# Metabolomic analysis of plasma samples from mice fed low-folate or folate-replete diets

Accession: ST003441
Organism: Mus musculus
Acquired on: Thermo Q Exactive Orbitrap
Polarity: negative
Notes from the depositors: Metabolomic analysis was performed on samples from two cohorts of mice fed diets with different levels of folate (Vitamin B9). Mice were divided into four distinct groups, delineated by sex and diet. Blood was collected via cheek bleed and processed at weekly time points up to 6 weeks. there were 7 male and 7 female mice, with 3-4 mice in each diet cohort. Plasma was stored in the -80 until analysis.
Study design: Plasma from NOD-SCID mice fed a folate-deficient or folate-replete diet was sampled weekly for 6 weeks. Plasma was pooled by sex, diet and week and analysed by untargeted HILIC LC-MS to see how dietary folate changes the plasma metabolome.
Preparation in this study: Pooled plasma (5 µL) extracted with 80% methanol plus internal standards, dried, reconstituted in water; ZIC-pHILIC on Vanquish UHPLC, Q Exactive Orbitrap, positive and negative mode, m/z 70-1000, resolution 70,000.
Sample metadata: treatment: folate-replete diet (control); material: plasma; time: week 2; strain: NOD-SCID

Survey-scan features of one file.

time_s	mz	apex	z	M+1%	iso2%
107	389.271	2.1e5	-	-	-
107	587.367	2.1e5	-	-	-
107	264.160	1.7e5	-	-	-
109	566.327	4.3e5	-	-	-
109	462.273	3.5e5	-	-	-
109	254.250	3.5e5	-	-	-
109	469.366	3.3e5	-	-	-
109	610.376	3.2e5	-	-	-
109	471.348	3.2e5	-	-	-
109	620.295	2.6e5	-	-	-
110	458.240	4.3e5	-	-	-
110	873.609	4.0e5	-	-	-
110	305.049	3.2e5	-	-	-
110	463.344	2.9e5	-	-	-
110	188.097	2.5e5	-	-	-
110	363.255	2.5e5	-	-	-
110	235.134	2.1e5	-	-	-
110	603.315	1.9e5	-	-	-
110	860.543	1.7e5	-	-	-
110	722.518	1.6e5	-	-	-
110	455.220	1.5e5	-	-	-
111	608.358	4.5e5	-	-	-
111	928.574	4.4e5	1	52	-
111	492.310	4.3e5	-	-	-
111	265.181	3.3e5	-	-	-
111	251.129	2.9e5	-	-	-
111	365.271	2.7e5	-	-	-
111	507.253	2.5e5	-	-	-
111	461.328	2.3e5	-	-	-
111	499.380	2.1e5	-	-	-
111	315.254	2.1e5	-	-	-
111	221.086	1.9e5	-	-	-
111	267.161	1.6e5	-	-	-
112	339.255	4.5e5	-	-	-
112	483.252	4.3e5	-	-	-
112	209.119	3.9e5	-	-	-
112	263.165	3.6e5	-	-	-
112	496.276	2.9e5	-	-	-
112	578.380	2.8e5	-	-	-
112	329.192	2.7e5	-	-	-
112	269.140	2.2e5	-	-	-
112	598.374	2.2e5	-	-	-
112	125.001	1.8e5	-	-	-
112	227.166	1.6e5	-	-	-
112	475.380	1.3e5	-	-	-
113	930.586	2.6e5	-	-	-
113	956.606	2.2e5	-	-	-
113	503.301	2.1e5	-	-	-
113	954.589	1.8e5	-	-	-
113	136.863	1.6e5	-	-	-
113	817.546	1.2e5	-	-	-
113	314.242	1.1e5	-	-	-
114	347.154	2.6e5	-	-	-
114	125.900	2.4e5	-	-	-
114	270.171	2.2e5	-	-	-
114	168.116	2.1e5	-	-	-
114	262.145	2.0e5	-	-	-
114	149.097	1.9e5	-	-	-
114	567.330	1.9e5	-	-	-
114	578.349	1.4e5	-	-	-
114	566.348	1.3e5	-	-	-
115	468.250	4.1e5	-	-	-
115	149.010	4.0e5	-	-	-
115	179.092	3.0e5	-	-	-
115	199.134	3.0e5	-	-	-
115	166.041	2.9e5	-	-	-
115	209.095	1.9e5	-	-	-
115	502.295	1.9e5	-	-	-
115	542.309	1.9e5	-	-	-
115	239.141	1.8e5	-	-	-
115	249.150	1.7e5	-	-	-
115	932.604	1.7e5	-	-	-
115	163.124	1.6e5	-	-	-
115	96.968	9.4e4	-	-	-
117	337.239	4.1e5	-	-	-
117	211.134	3.6e5	-	-	-
117	335.223	3.1e5	-	-	-
117	484.259	2.8e5	-	-	-
117	156.116	2.6e5	-	-	-
117	449.328	2.5e5	-	-	-
117	327.255	2.3e5	-	-	-
117	431.220	2.1e5	-	-	-
117	540.331	1.8e5	-	-	-
117	542.347	1.5e5	-	-	-
117	287.223	1.4e5	-	-	-
117	850.613	1.2e5	-	-	-
118	162.116	4.4e5	-	-	-
118	481.314	3.9e5	-	-	-
118	550.316	3.1e5	-	-	-
118	339.689	3.0e5	-	-	-
118	419.257	2.4e5	-	-	-
118	904.574	2.3e5	-	-	-
118	579.315	1.9e5	-	-	-
118	275.187	1.8e5	-	-	-
118	268.156	1.3e5	-	-	-
118	79.957	1.0e5	-	-	-
119	407.221	4.0e5	-	-	-
119	224.130	3.6e5	-	-	-
119	125.900	2.9e5	-	-	-
119	177.092	1.8e5	-	-	-
119	365.140	1.7e5	-	-	-
119	976.574	1.3e5	-	-	-
120	231.160	3.2e5	-	-	-
120	323.162	2.0e5	-	-	-
120	528.295	1.9e5	-	-	-
120	345.157	1.3e5	-	-	-
120	784.591	1.2e5	-	-	-
120	369.156	1.1e5	-	-	-
120	109.976	9.0e4	-	-	-
121	323.223	3.1e5	-	-	-
121	321.208	1.8e5	-	-	-
121	149.108	1.2e5	-	-	-
121	147.118	1.1e5	-	-	-
121	355.250	9.9e4	-	-	-
122	375.186	4.6e5	1	23	-
122	187.089	3.7e5	-	-	-
122	203.129	2.4e5	-	-	-
122	384.186	2.4e5	-	-	-
122	297.048	1.4e5	-	-	-
122	700.504	1.4e5	-	-	-
122	341.234	1.2e5	-	-	-
122	680.389	1.1e5	-	-	-
122	343.192	9.7e4	-	-	-
122	740.526	7.9e4	-	-	-
124	277.145	2.6e5	-	-	-
124	187.098	2.5e5	-	-	-
124	413.240	2.0e5	-	-	-
124	363.218	1.8e5	-	-	-
124	333.208	1.4e5	-	-	-
124	170.119	1.3e5	-	-	-
124	351.219	1.0e5	-	-	-
125	154.100	4.6e5	-	-	-
125	369.214	2.9e5	1	27	-
125	229.145	1.5e5	-	-	-
126	405.266	4.0e5	1	33	-
126	213.093	3.5e5	-	-	-
126	583.258	3.4e5	1	41	-
126	160.066	2.5e5	-	-	-
126	225.150	2.2e5	-	-	-
126	347.154	1.5e5	-	-	-
126	145.124	1.3e5	-	-	-
126	329.144	1.3e5	-	-	-
126	125.001	9.5e4	-	-	-
126	209.130	8.2e4	-	-	-
126	197.119	6.8e4	-	-	-
127	361.203	3.7e5	-	-	-
127	307.192	3.5e5	-	-	-
127	148.100	3.2e5	-	-	-
127	425.232	2.1e5	-	-	-
127	381.205	1.5e5	-	-	-
127	792.545	1.3e5	-	-	-
127	347.224	1.1e5	-	-	-
127	379.141	1.1e5	-	-	-
127	723.499	1.0e5	-	-	-
128	358.170	4.5e5	-	-	-
128	147.092	2.1e5	-	-	-
128	415.198	1.9e5	-	-	-
128	344.209	1.8e5	-	-	-
128	263.202	1.5e5	-	-	-
128	323.187	1.2e5	-	-	-
128	130.931	1.1e5	-	-	-
128	271.086	9.5e4	-	-	-
128	591.320	8.9e4	-	-	-
128	211.098	8.0e4	-	-	-
128	466.309	6.5e4	-	-	-
129	173.119	4.1e5	-	-	-
129	281.161	3.9e5	-	-	-
129	331.192	2.6e5	-	-	-
129	186.114	2.3e5	-	-	-
129	245.140	2.3e5	-	-	-
129	196.098	1.7e5	-	-	-
129	142.602	1.3e5	-	-	-
129	239.202	1.2e5	-	-	-
129	153.092	1.2e5	-	-	-
129	201.150	1.1e5	-	-	-
129	349.169	9.4e4	-	-	-
129	181.087	8.2e4	-	-	-
129	170.029	7.1e4	-	-	-
130	271.192	4.7e5	-	-	-
130	153.020	4.6e5	-	-	-
130	301.122	4.3e5	-	-	-
130	179.035	3.8e5	-	-	-
130	295.156	3.3e5	-	-	-
130	246.114	3.1e5	-	-	-
130	263.150	3.1e5	-	-	-
130	212.130	3.0e5	-	-	-
130	311.187	2.9e5	-	-	-
130	273.171	2.6e5	-	-	-
130	145.087	2.4e5	-	-	-
130	337.133	2.4e5	-	-	-
130	279.128	2.2e5	-	-	-
130	325.203	2.0e5	-	-	-
130	313.203	1.9e5	-	-	-
130	299.187	1.9e5	-	-	-
130	327.219	1.8e5	-	-	-
130	141.594	1.8e5	-	-	-
130	199.098	1.7e5	-	-	-
130	356.155	1.6e5	-	-	-
130	169.087	1.6e5	-	-	-
130	140.085	1.4e5	-	-	-
130	305.176	1.4e5	-	-	-
130	185.082	1.4e5	-	-	-
130	353.234	1.2e5	-	-	-
130	339.219	1.2e5	-	-	-
130	376.227	1.1e5	-	-	-
132	267.124	4.5e5	-	-	-
132	243.161	4.4e5	-	-	-
132	134.085	4.0e5	-	-	-
132	237.134	4.0e5	-	-	-
132	183.103	3.4e5	-	-	-
132	127.077	3.3e5	-	-	-
132	258.172	3.2e5	-	-	-
132	256.156	2.7e5	-	-	-
132	207.013	2.7e5	-	-	-
132	163.077	2.6e5	-	-	-
132	277.112	2.5e5	-	-	-
132	279.161	2.5e5	-	-	-
132	246.099	2.5e5	-	-	-
132	285.171	2.4e5	-	-	-
132	380.258	2.2e5	-	-	-
132	163.040	2.2e5	-	-	-
132	242.140	2.2e5	-	-	-
132	175.098	2.2e5	-	-	-
132	99.009	2.1e5	-	-	-
132	309.171	1.8e5	-	-	-
132	491.339	1.7e5	-	-	-
132	189.114	1.6e5	-	-	-
132	323.092	1.3e5	-	-	-
132	271.155	1.3e5	-	-	-
132	227.129	1.3e5	-	-	-
132	246.208	1.2e5	-	-	-
132	301.112	1.2e5	-	-	-
132	215.093	1.1e5	-	-	-
132	219.124	9.8e4	-	-	-
132	201.077	9.3e4	-	-	-
132	489.323	8.1e4	-	-	-
132	166.052	7.8e4	-	-	-
133	202.109	3.7e5	-	-	-
133	429.178	2.5e5	-	-	-
133	182.046	2.3e5	-	-	-
133	400.199	1.7e5	-	-	-
133	393.266	1.3e5	-	-	-
133	472.196	9.9e4	-	-	-
133	410.196	9.5e4	-	-	-
134	826.074	1.3e5	3	76	-
134	261.135	1.3e5	-	-	-
134	171.067	9.0e4	-	-	-
134	191.020	6.8e4	-	-	-
135	294.135	8.6e4	-	-	-
135	328.123	6.0e4	-	-	-
135	738.512	5.2e4	-	-	-
136	226.018	1.4e5	-	-	-
136	193.109	6.4e4	-	-	-
136	216.110	5.9e4	-	-	-
136	555.445	4.3e4	-	-	-
136	213.187	4.2e4	-	-	-
137	169.099	2.5e5	-	-	-
137	164.072	1.1e5	-	-	-
137	116.929	1.0e5	-	-	-
137	322.151	8.6e4	-	-	-
137	208.065	5.6e4	-	-	-
137	98.398	4.9e4	-	-	-
139	242.050	3.0e5	-	-	-
139	129.061	6.9e4	-	-	-
139	875.624	3.6e4	-	-	-
139	128.072	3.4e4	-	-	-
140	859.539	7.7e4	-	-	-
141	146.025	1.1e5	-	-	-
141	232.024	9.9e4	-	-	-
141	144.046	9.0e4	-	-	-
141	390.054	5.4e4	-	-	-
142	203.002	1.8e5	-	-	-
142	199.007	1.3e5	-	-	-
142	816.581	3.8e4	-	-	-
143	130.088	1.1e5	-	-	-
143	215.960	5.5e4	-	-	-
143	825.738	4.2e4	-	-	-
144	277.076	5.8e4	-	-	-
144	823.587	5.0e4	-	-	-
144	137.036	3.5e4	-	-	-
146	172.984	1.5e5	-	-	-
146	172.982	7.4e4	-	-	-
146	214.968	6.7e4	-	-	-
146	873.676	6.3e4	-	-	-
146	164.036	4.4e4	-	-	-
147	173.991	1.9e5	-	-	-
147	222.027	1.7e5	-	-	-
147	79.957	1.0e5	-	-	-
147	125.061	5.7e4	-	-	-
147	241.977	4.0e4	-	-	-
148	137.025	1.9e5	-	-	-
148	205.109	4.4e4	-	-	-
149	93.035	2.9e5	-	-	-
149	149.001	2.6e5	-	-	-
149	136.017	5.6e4	-	-	-
149	210.045	4.8e4	-	-	-
149	167.083	4.1e4	-	-	-
149	120.046	3.4e4	-	-	-
150	151.040	2.2e5	-	-	-
150	127.040	4.7e4	-	-	-
150	278.226	4.5e4	-	-	-
150	161.001	3.6e4	-	-	-
151	227.998	1.6e5	-	-	-
151	187.062	1.1e5	-	-	-
151	188.003	7.5e4	-	-	-
153	248.974	8.0e4	-	-	-
153	93.001	6.2e4	-	-	-
153	239.112	3.8e4	-	-	-
153	875.625	3.5e4	-	-	-
154	171.013	2.0e5	-	-	-
154	74.991	1.9e5	-	-	-
154	92.022	1.0e5	-	-	-
154	147.045	4.9e4	-	-	-
154	173.082	4.0e4	-	-	-
155	180.034	7.3e4	-	-	-
155	167.002	5.5e4	-	-	-
155	281.151	3.8e4	-	-	-
156	165.056	3.2e5	-	-	-
156	245.049	4.5e4	-	-	-
156	291.125	4.3e4	-	-	-
156	221.119	3.5e4	-	-	-
156	303.128	3.4e4	-	-	-
157	74.025	1.3e5	-	-	-
157	307.065	4.4e4	-	-	-
157	221.082	4.0e4	-	-	-
157	515.288	3.8e4	-	-	-
157	309.208	3.4e4	-	-	-
159	212.003	7.3e4	-	-	-
159	243.180	4.9e4	-	-	-
159	132.075	4.3e4	-	-	-
159	295.192	4.1e4	-	-	-
159	269.104	4.0e4	-	-	-
160	249.023	4.2e5	1	15	-
160	202.019	1.3e5	-	-	-
160	167.837	6.2e4	-	-	-
160	171.832	4.8e4	-	-	-
160	98.398	4.3e4	-	-	-
161	169.834	7.2e4	-	-	-
161	252.010	4.3e4	-	-	-
162	213.044	1.8e5	1	15	-
162	98.025	1.6e5	-	-	-
162	157.034	7.4e4	-	-	-
162	402.103	3.6e4	-	-	-
163	181.992	8.5e4	-	-	-
163	203.083	6.9e4	-	-	-
163	248.006	4.7e4	-	-	-
163	149.025	3.5e4	-	-	-
166	194.906	1.4e5	-	-	-
166	148.041	5.1e4	-	-	-
167	173.987	1.3e5	-	-	-
167	220.066	6.9e4	-	-	-
167	194.943	4.1e4	-	-	-
168	366.033	1.3e5	-	-	-
168	116.072	3.9e4	-	-	-
169	143.035	4.0e5	1	8	-
169	182.965	6.7e4	-	-	-
169	242.013	4.2e4	-	-	-
170	158.083	4.7e5	1	9	-
170	112.041	2.4e5	-	-	-
170	183.078	8.5e4	-	-	-
170	226.018	6.7e4	-	-	-
170	94.069	5.6e4	-	-	-
172	241.120	1.3e5	-	-	-
172	376.038	8.8e4	-	-	-
173	204.982	4.1e4	-	-	-
174	178.966	8.5e4	-	-	-
174	135.045	5.5e4	-	-	-
175	194.050	9.7e4	-	-	-
175	273.092	4.7e4	-	-	-
176	233.103	7.5e4	-	-	-
176	173.072	3.7e4	-	-	-
178	279.996	3.0e5	1	9	7
178	91.055	9.2e4	-	-	-
178	215.998	8.9e4	-	-	-
178	133.087	5.5e4	-	-	-
178	444.163	4.3e4	-	-	-
178	491.339	3.8e4	-	-	-
178	209.046	3.4e4	-	-	-
179	342.114	6.8e4	-	-	-
179	429.178	6.0e4	-	-	-
179	192.051	4.9e4	-	-	-
180	183.034	1.7e5	-	-	-
180	188.093	1.5e5	-	-	-
180	249.089	1.0e5	-	-	-
180	241.083	8.0e4	-	-	-
180	337.040	4.3e4	-	-	-
180	100.946	4.0e4	-	-	-
180	400.199	3.9e4	-	-	-
180	420.143	3.9e4	-	-	-
181	121.041	1.3e5	-	-	-
181	134.061	1.2e5	-	-	-
181	98.949	1.1e5	-	-	-
181	143.072	9.9e4	-	-	-
181	341.125	6.3e4	-	-	-
181	352.017	5.3e4	-	-	-
182	244.029	1.5e5	-	-	-
182	156.067	1.2e5	-	-	-
182	275.096	5.9e4	-	-	-
182	224.093	5.7e4	-	-	-
182	168.031	3.8e4	-	-	-
